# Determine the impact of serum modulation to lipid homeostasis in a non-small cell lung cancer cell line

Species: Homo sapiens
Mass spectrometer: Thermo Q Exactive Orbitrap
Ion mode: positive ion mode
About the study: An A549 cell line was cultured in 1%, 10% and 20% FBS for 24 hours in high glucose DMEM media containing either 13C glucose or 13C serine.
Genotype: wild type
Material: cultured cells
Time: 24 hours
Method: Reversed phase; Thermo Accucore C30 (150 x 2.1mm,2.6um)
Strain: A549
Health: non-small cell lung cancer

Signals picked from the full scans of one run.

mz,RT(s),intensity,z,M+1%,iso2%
927.811,1423,9.8e5,1,49,40
941.858,1424,3.4e5,-,-,-
913.835,1424,2.3e5,-,-,-
943.864,1424,2.1e5,-,-,-
931.824,1424,2.0e5,-,-,-
932.766,1424,1.4e5,-,-,-
945.870,1424,1.0e5,-,-,-
892.783,1425,1.4e5,-,-,-
898.784,1425,5.4e5,1,58,-
897.862,1425,5.2e5,1,61,104
904.885,1425,3.2e5,-,-,-
896.796,1425,1.8e5,-,-,-
934.834,1425,1.6e5,-,-,-
956.806,1425,1.4e5,1,83,-
913.915,1425,1.3e5,-,-,-
925.874,1425,1.2e5,-,-,-
588.353,1425,1.2e5,-,-,-
556.441,1425,1.1e5,-,-,-
923.868,1425,1.1e5,-,-,-
888.768,1425,1.1e5,-,-,-
965.826,1425,1.1e5,-,-,-
357.066,1425,1.1e5,-,-,-
893.848,1426,8.2e5,1,51,65
885.822,1426,7.2e5,1,84,-
883.815,1426,4.5e5,-,-,-
884.819,1426,4.2e5,-,-,-
882.750,1426,3.6e5,1,61,47
907.895,1426,3.3e5,1,51,70
906.892,1426,2.4e5,-,-,-
862.756,1426,1.6e5,-,-,-
880.744,1426,1.3e5,1,59,-
915.922,1426,1.3e5,-,-,-
921.861,1426,1.0e5,-,-,-
901.875,1426,6.0e5,1,59,97
890.777,1426,1.2e5,1,71,-
855.793,1427,7.6e5,1,80,-
864.762,1427,2.4e5,1,82,-
541.291,1427,1.4e5,-,-,-
905.888,1428,4.7e5,-,-,-
889.906,1428,4.5e5,-,-,-
856.735,1428,4.1e5,1,55,-
868.776,1428,4.0e5,1,47,66
884.889,1428,3.4e5,-,-,-
891.912,1428,3.3e5,1,51,78
866.768,1428,3.0e5,-,-,-
578.511,1428,1.4e5,-,-,-
895.794,1428,1.2e5,2,70,-
881.879,1428,8.4e5,1,48,74
853.725,1428,3.8e5,1,51,-
879.740,1428,2.0e5,-,-,-
939.811,1428,1.8e5,-,-,-
984.857,1428,1.4e5,-,-,-
863.760,1428,1.3e5,-,-,-
893.787,1428,1.3e5,-,-,-
941.819,1428,1.2e5,-,-,-
860.749,1428,1.0e5,-,-,-
885.893,1429,5.3e5,1,61,94
872.790,1429,1.9e5,-,-,-
976.831,1429,8.8e5,1,59,36
830.780,1429,4.5e5,-,-,-
890.909,1429,2.2e5,-,-,-
827.710,1429,2.0e5,1,53,-
894.790,1429,2.0e5,-,-,-
867.772,1429,1.9e5,-,-,-
777.233,1429,1.5e5,-,-,-
830.720,1429,1.5e5,-,-,-
839.750,1429,1.4e5,-,-,-
936.801,1429,1.3e5,1,77,-
698.358,1429,1.3e5,-,-,-
895.926,1429,1.3e5,-,-,-
831.784,1430,7.6e5,-,-,-
832.788,1430,7.2e5,-,-,-
857.870,1430,6.8e5,1,60,103
861.884,1430,6.5e5,1,44,79
979.841,1430,5.6e5,1,75,95
829.777,1430,4.6e5,-,-,-
865.897,1430,3.4e5,1,32,54
911.909,1430,1.5e5,-,-,-
991.881,1430,1.4e5,1,75,99
917.928,1430,1.2e5,-,-,-
564.537,1430,1.1e5,-,-,-
590.228,1430,1.1e5,-,-,-
840.753,1430,2.0e5,1,68,106
844.767,1430,2.0e5,1,51,87
958.842,1430,1.7e5,1,92,89
995.896,1430,1.3e5,-,-,-
973.892,1430,1.2e5,-,-,-
910.905,1430,1.1e5,-,-,-
552.497,1430,1.1e5,-,-,-
953.826,1431,9.1e5,1,67,83
963.859,1431,4.1e5,1,70,-
961.852,1431,2.4e5,-,-,-
838.747,1431,1.3e5,-,-,-
975.900,1431,1.2e5,-,-,-
319.284,1431,1.0e5,-,-,-
965.866,1432,5.0e5,1,65,95
825.836,1432,3.9e5,1,58,92
809.782,1432,2.9e5,1,53,-
801.694,1432,2.6e5,1,52,-
604.348,1432,1.2e5,-,-,-
817.809,1432,3.5e5,1,62,-
969.879,1432,3.5e5,1,48,49
811.788,1432,3.2e5,1,52,91
829.849,1432,3.2e5,1,68,105
968.876,1432,2.9e5,-,-,-
1202.333,1432,2.4e5,2,118,-
962.855,1432,2.3e5,-,-,-
908.766,1432,1.2e5,-,-,-
979.911,1432,1.1e5,-,-,-
588.316,1432,1.0e5,-,-,-
958.782,1432,1.0e5,-,-,-
903.810,1433,8.7e5,1,56,51
900.800,1433,8.3e5,1,62,35
821.822,1433,4.9e5,1,61,93
819.815,1433,4.1e5,1,61,-
833.863,1433,2.9e5,1,56,88
815.802,1433,2.7e5,1,76,-
919.864,1433,1.9e5,-,-,-
953.896,1433,1.7e5,-,-,-
837.875,1433,1.6e5,-,-,-
918.860,1433,1.5e5,-,-,-
955.773,1433,1.4e5,1,66,-
805.768,1433,1.3e5,-,-,-
880.774,1433,1.3e5,-,-,-
806.772,1433,1.3e5,-,-,-
981.919,1433,1.1e5,-,-,-
915.851,1433,2.2e5,-,-,-
807.775,1433,2.1e5,1,63,-
541.291,1433,1.0e5,-,-,-
937.843,1434,3.1e5,-,-,-
945.870,1434,1.7e5,1,60,83
939.851,1435,3.5e5,-,-,-
935.837,1435,1.9e5,1,78,-
949.884,1435,1.6e5,1,53,101
942.860,1435,1.6e5,-,-,-
944.866,1435,1.2e5,-,-,-
905.756,1435,1.0e5,-,-,-
1002.848,1436,1.2e5,-,-,-
892.820,1444,2.7e5,-,-,-
594.550,1444,2.0e5,1,41,-
329.211,1444,1.1e5,-,-,-
914.761,1444,2.9e5,1,66,-
922.869,1444,1.3e5,1,83,-
337.074,1444,1.2e5,-,-,-
979.842,1446,3.2e5,1,71,97
888.801,1446,3.2e5,1,55,30
905.858,1446,1.1e5,-,-,-
891.811,1447,4.9e5,-,-,-
878.839,1447,2.0e5,-,-,-
903.851,1447,1.3e5,-,-,-
865.795,1448,6.8e5,1,48,34
862.785,1448,5.8e5,1,65,23
881.849,1448,1.8e5,1,51,-
882.789,1448,1.2e5,1,62,-
873.822,1449,2.4e5,1,80,-
870.836,1449,2.3e5,-,-,-
958.849,1449,1.8e5,-,-,-
871.816,1449,1.3e5,1,88,-
875.828,1449,3.0e5,1,72,-
961.853,1449,2.4e5,1,81,-
887.869,1449,1.0e5,-,-,-
960.790,1449,1.0e5,-,-,-
840.796,1450,8.0e5,-,-,-
862.730,1450,6.4e5,1,52,20
568.533,1450,5.8e5,1,40,-
877.835,1450,3.5e5,-,-,-
879.842,1450,2.8e5,1,54,-
556.534,1450,2.3e5,1,40,-
851.819,1450,2.0e5,1,62,-
959.848,1450,1.9e5,1,69,-
955.773,1450,1.2e5,-,-,-
883.855,1450,1.1e5,-,-,-
845.751,1450,1.1e5,-,-,-
620.564,1450,1.1e5,-,-,-
867.740,1450,1.0e5,-,-,-
394.196,1450,9.8e4,-,-,-
885.862,1450,9.8e4,-,-,-
965.866,1450,5.4e5,1,58,96
963.860,1450,4.1e5,1,64,-
969.880,1450,3.7e5,1,53,49
918.840,1450,2.2e5,-,-,-
849.812,1450,2.1e5,-,-,-
979.912,1450,1.2e5,1,67,103
977.907,1450,1.1e5,-,-,-
859.847,1450,1.1e5,-,-,-
854.829,1450,1.0e5,-,-,-
889.875,1450,1.0e5,-,-,-
940.776,1451,2.0e5,1,64,-
861.852,1451,1.3e5,1,68,108
857.840,1451,9.8e4,-,-,-
891.883,1451,9.8e4,-,-,-
929.825,1451,5.8e5,1,60,71
836.770,1451,3.5e5,1,60,19
839.780,1451,2.6e5,-,-,-
855.833,1451,1.1e5,-,-,-
638.626,1451,1.0e5,-,-,-
926.816,1452,8.4e5,1,68,44
1276.351,1452,2.2e5,2,134,-
958.783,1452,1.8e5,-,-,-
853.826,1452,1.7e5,-,-,-
847.805,1452,1.5e5,1,78,-
850.816,1452,1.3e5,-,-,-
947.879,1453,2.5e5,1,62,93
935.841,1453,2.2e5,-,-,-
951.890,1453,2.2e5,1,54,82
917.857,1453,2.2e5,1,43,-
933.838,1453,1.7e5,1,75,-
955.905,1453,1.5e5,-,-,-
1314.312,1453,1.0e5,-,-,-
957.914,1453,1.0e5,-,-,-
937.847,1453,3.2e5,1,71,-
943.868,1453,3.0e5,1,58,60
916.852,1453,1.5e5,-,-,-
541.290,1454,1.1e5,-,-,-
925.885,1454,1.1e5,-,-,-
939.854,1454,3.8e5,1,60,108
936.843,1454,1.5e5,-,-,-
815.709,1454,1.2e5,-,-,-
929.897,1454,1.1e5,1,57,74
927.890,1454,1.0e5,-,-,-
810.754,1455,9.0e5,1,52,16
913.844,1455,1.9e5,-,-,-
372.319,1455,1.2e5,-,-,-
917.827,1455,9.9e4,-,-,-
866.811,1455,5.2e5,-,-,-
594.550,1455,4.1e5,1,39,-
906.790,1455,1.5e5,1,53,-
912.842,1455,1.0e5,-,-,-
888.745,1456,4.9e5,1,57,21
716.618,1457,1.5e5,1,52,-
551.482,1460,1.1e5,-,-,-
1313.862,1461,2.6e5,2,159,-
371.162,1464,1.1e5,-,-,-
1008.876,1464,1.0e5,-,-,-
465.216,1464,9.8e4,-,-,-
907.772,1466,4.9e5,1,57,34
921.818,1466,1.1e5,-,-,-
992.894,1466,1.1e5,-,-,-
925.269,1466,1.1e5,-,-,-
926.814,1467,5.1e5,-,-,-
926.755,1467,1.6e5,1,72,-
913.853,1467,8.5e5,-,-,-
910.781,1467,6.4e5,1,65,56
993.897,1467,1.5e5,-,-,-
522.204,1467,1.1e5,-,-,-
931.913,1468,6.1e5,1,57,99
911.846,1468,5.7e5,1,83,-
929.906,1468,5.6e5,-,-,-
952.831,1468,5.5e5,-,-,-
629.194,1468,2.9e5,-,-,-
776.231,1468,2.1e5,-,-,-
939.940,1468,1.9e5,-,-,-
920.813,1468,1.6e5,-,-,-
941.946,1468,1.5e5,-,-,-
1011.886,1468,1.1e5,-,-,-
945.960,1468,1.0e5,-,-,-
935.926,1468,4.0e5,1,54,72
922.820,1468,2.0e5,1,64,102
733.549,1468,1.5e5,-,-,-
918.806,1468,1.3e5,-,-,-
973.902,1468,1.1e5,-,-,-
914.856,1469,6.9e5,-,-,-
925.893,1469,6.0e5,1,55,86
606.544,1469,3.8e5,1,41,34
927.818,1469,3.7e5,-,-,-
603.534,1469,2.4e5,-,-,-
764.571,1469,1.5e5,-,-,-
898.733,1469,1.1e5,-,-,-
940.862,1469,1.0e5,-,-,-
913.924,1469,8.3e5,1,56,90
881.757,1469,7.4e5,1,56,31
898.813,1469,5.7e5,1,56,53
924.889,1469,4.5e5,-,-,-
892.794,1469,4.0e5,1,79,-
900.798,1469,2.3e5,1,67,-
1009.879,1469,1.9e5,1,63,-
923.746,1469,1.4e5,-,-,-
836.237,1469,1.0e5,-,-,-
884.767,1470,8.7e5,1,58,46
894.800,1470,6.4e5,1,56,103
921.950,1470,4.2e5,1,49,72
930.909,1470,3.8e5,-,-,-
1004.862,1470,2.7e5,1,67,41
890.787,1470,2.4e5,1,85,-
941.869,1470,2.0e5,1,60,-
943.953,1470,1.5e5,-,-,-
532.438,1470,1.3e5,-,-,-
596.222,1470,1.1e5,-,-,-
530.311,1470,9.7e4,-,-,-
914.790,1471,1.7e5,1,64,65
704.210,1471,1.7e5,-,-,-
897.730,1471,1.5e5,-,-,-
850.250,1471,1.5e5,1,73,-
730.530,1471,1.5e5,-,-,-
538.145,1471,1.2e5,-,-,-
791.591,1471,1.2e5,-,-,-
589.559,1471,1.1e5,-,-,-
906.760,1471,1.1e5,-,-,-
484.348,1471,1.0e5,-,-,-
917.937,1471,7.5e5,1,47,82
580.528,1471,3.9e5,1,36,-
396.295,1471,3.1e5,-,-,-
592.569,1471,2.7e5,-,-,-
577.518,1471,2.5e5,-,-,-
900.740,1471,2.5e5,1,61,50
590.562,1471,2.0e5,-,-,-
925.963,1471,1.8e5,-,-,-
712.338,1471,1.7e5,-,-,-
888.443,1471,1.3e5,-,-,-
582.535,1471,1.2e5,-,-,-
778.230,1471,1.1e5,-,-,-
1100.274,1471,1.1e5,-,-,-
1350.371,1472,2.3e5,2,143,-
818.428,1472,2.1e5,-,-,-
703.213,1472,2.0e5,-,-,-
1007.873,1472,1.5e5,-,-,-
596.582,1472,1.4e5,-,-,-
1036.261,1472,1.2e5,-,-,-
588.555,1472,1.9e5,-,-,-
591.566,1472,1.4e5,-,-,-
924.268,1472,1.2e5,1,78,-
852.248,1472,1.0e5,-,-,-
928.832,1473,6.2e5,1,54,33
874.805,1473,3.8e5,1,48,-
866.778,1473,3.4e5,1,69,101
790.588,1473,2.5e5,-,-,-
923.856,1473,2.4e5,1,50,74
864.772,1473,2.1e5,1,81,-
921.849,1473,2.0e5,1,61,-
949.900,1473,1.4e5,-,-,-
694.327,1473,1.1e5,-,-,-
638.626,1473,1.0e5,-,-,-
908.805,1473,5.6e5,1,62,23
858.751,1473,3.2e5,1,61,52
730.582,1473,2.3e5,-,-,-
594.574,1473,2.2e5,-,-,-
919.843,1473,1.7e5,1,62,-
899.947,1473,1.6e5,-,-,-
931.841,1474,6.0e5,1,63,82
895.935,1474,5.6e5,1,40,61
870.792,1474,4.7e5,1,61,91
855.741,1474,3.9e5,1,60,27
672.488,1474,1.9e5,-,-,-
911.815,1475,4.5e5,1,64,41
716.617,1475,2.6e5,1,40,-
829.803,1475,2.5e5,1,64,-
943.877,1475,2.0e5,1,59,99
468.389,1475,1.2e5,-,-,-
888.443,1475,1.2e5,-,-,-
465.215,1475,1.1e5,-,-,-
470.259,1475,1.1e5,-,-,-
991.890,1475,1.1e5,-,-,-
484.347,1475,1.0e5,-,-,-
947.894,1475,1.7e5,-,-,-
630.331,1475,1.7e5,-,-,-
588.353,1475,1.3e5,-,-,-
566.553,1476,1.1e5,-,-,-
861.894,1476,8.1e5,1,53,108
857.880,1476,7.8e5,1,59,98
835.807,1476,4.2e5,1,78,-
978.847,1476,4.1e5,-,-,-
983.864,1476,3.1e5,1,66,54
982.860,1476,2.0e5,-,-,-
995.903,1476,1.9e5,1,55,76
551.503,1476,1.9e5,-,-,-
999.917,1476,1.0e5,-,-,-
839.820,1477,8.1e5,1,52,100
845.840,1477,7.9e5,1,63,-
837.814,1477,6.9e5,1,61,-
865.906,1477,6.8e5,1,41,73
843.833,1477,6.4e5,1,63,-
827.780,1477,6.2e5,1,44,-
885.801,1477,3.0e5,1,54,-
907.875,1477,1.4e5,-,-,-
882.790,1477,4.0e5,1,63,-
869.919,1477,2.4e5,-,-,-
833.800,1478,2.5e5,1,79,-
905.868,1478,1.5e5,-,-,-
911.888,1478,1.3e5,-,-,-
831.792,1478,1.2e5,-,-,-
829.725,1479,4.0e5,1,65,-
895.834,1479,2.4e5,1,48,87
417.729,1479,2.3e5,-,-,-
899.847,1479,1.9e5,-,-,-
967.882,1479,1.3e5,1,87,-
829.784,1479,1.4e5,-,-,-
909.881,1479,1.2e5,-,-,-
965.876,1479,1.1e5,-,-,-
903.861,1479,1.0e5,-,-,-
369.351,1480,2.7e5,1,29,-
688.602,1480,6.4e5,1,51,14
1387.880,1480,2.4e5,2,187,-
891.819,1480,1.1e5,-,-,-
394.196,1481,1.0e5,-,-,-
960.866,1483,1.1e5,-,-,-
958.858,1484,1.3e5,-,-,-
961.870,1484,1.0e5,-,-,-
941.876,1487,1.0e5,1,95,-
916.833,1488,1.5e5,1,70,39
919.844,1488,2.3e5,-,-,-
